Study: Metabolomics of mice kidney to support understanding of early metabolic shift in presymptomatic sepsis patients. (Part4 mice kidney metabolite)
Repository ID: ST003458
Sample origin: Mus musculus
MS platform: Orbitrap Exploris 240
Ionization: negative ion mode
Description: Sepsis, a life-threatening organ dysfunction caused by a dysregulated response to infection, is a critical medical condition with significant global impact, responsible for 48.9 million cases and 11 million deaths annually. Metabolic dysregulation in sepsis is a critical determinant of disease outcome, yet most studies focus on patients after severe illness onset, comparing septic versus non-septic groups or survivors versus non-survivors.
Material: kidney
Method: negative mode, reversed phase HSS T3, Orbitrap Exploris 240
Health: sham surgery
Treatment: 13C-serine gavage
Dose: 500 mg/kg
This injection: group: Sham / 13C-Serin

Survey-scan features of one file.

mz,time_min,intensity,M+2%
349.867,13.83,6.2e4,-
265.148,13.83,4.4e4,-
619.767,13.84,4.5e4,-
297.864,13.86,3.9e4,-
223.901,13.87,1.1e5,-
175.962,13.87,6.4e4,-
141.936,13.92,3.8e4,-
297.925,13.93,3.9e4,-
690.750,13.93,3.6e4,-
437.814,13.94,4.1e4,-
657.749,13.94,4.0e4,-
216.870,13.94,3.7e4,-
175.962,13.96,6.1e4,-
463.890,13.97,3.9e4,-
316.801,13.98,4.3e4,-
278.890,13.98,4.2e4,-
147.942,13.99,3.9e4,-
324.835,14.01,4.2e4,-
223.901,14.03,1.1e5,-
641.776,14.03,4.7e4,-
327.831,14.03,3.7e4,-
619.767,14.06,4.4e4,-
128.871,14.06,4.2e4,-
159.947,14.09,3.9e4,-
462.878,14.10,7.1e4,-
328.890,14.11,3.7e4,-
498.786,14.13,2.9e5,-
525.809,14.13,2.8e5,-
184.856,14.13,2.8e5,-
83.931,14.13,2.6e5,-
561.865,14.13,2.6e5,-
142.929,14.13,2.5e5,-
219.951,14.13,2.4e5,-
597.790,14.13,2.0e5,-
297.864,14.13,2.0e5,-
116.921,14.13,2.0e5,-
225.798,14.13,1.8e5,-
231.870,14.13,1.8e5,-
127.942,14.13,1.6e5,-
136.892,14.13,1.6e5,-
406.862,14.13,1.5e5,-
203.087,14.13,1.4e5,-
219.833,14.13,1.2e5,-
117.929,14.13,1.2e5,-
197.924,14.13,1.1e5,-
175.961,14.13,1.1e5,-
86.947,14.13,1.1e5,-
583.810,14.13,1.0e5,-
215.934,14.13,9.5e4,-
171.932,14.13,8.8e4,-
369.877,14.13,8.5e4,-
482.811,14.13,8.2e4,-
321.872,14.13,7.0e4,-
175.942,14.13,6.9e4,-
147.935,14.13,6.9e4,-
342.825,14.13,6.6e4,-
496.790,14.13,6.6e4,-
665.778,14.13,6.2e4,-
358.841,14.13,6.2e4,-
176.949,14.13,5.7e4,-
517.778,14.13,4.7e4,-
231.885,14.13,4.6e4,-
141.936,14.13,3.9e4,-
657.717,14.13,3.7e4,-
223.901,14.15,1.2e5,-
197.808,14.15,4.3e4,-
294.880,14.16,3.9e4,-
519.778,14.16,3.9e4,-
594.837,14.17,4.3e4,-
322.889,14.17,4.1e4,-
478.777,14.20,4.6e4,-
270.971,14.25,3.8e4,-
182.902,14.26,4.0e4,-
306.924,14.29,3.7e4,-
312.836,14.30,3.1e5,-
235.827,14.30,3.1e5,-
230.869,14.30,3.0e5,-
102.932,14.30,2.5e5,-
500.784,14.30,2.3e5,-
259.872,14.30,2.2e5,-
660.709,14.30,2.1e5,-
229.862,14.30,2.0e5,-
132.923,14.30,2.0e5,-
297.864,14.30,1.9e5,-
350.858,14.30,1.8e5,-
219.951,14.30,1.7e5,-
527.807,14.30,1.6e5,-
142.929,14.30,1.5e5,-
561.865,14.30,1.3e5,-
222.841,14.30,1.1e5,-
262.858,14.30,1.1e5,-
280.869,14.30,1.1e5,-
227.796,14.30,1.0e5,-
597.790,14.30,1.0e5,-
219.833,14.30,9.3e4,-
135.895,14.30,8.0e4,-
311.843,14.30,7.9e4,-
116.921,14.30,7.4e4,-
202.929,14.30,5.4e4,-
99.962,14.30,5.3e4,-
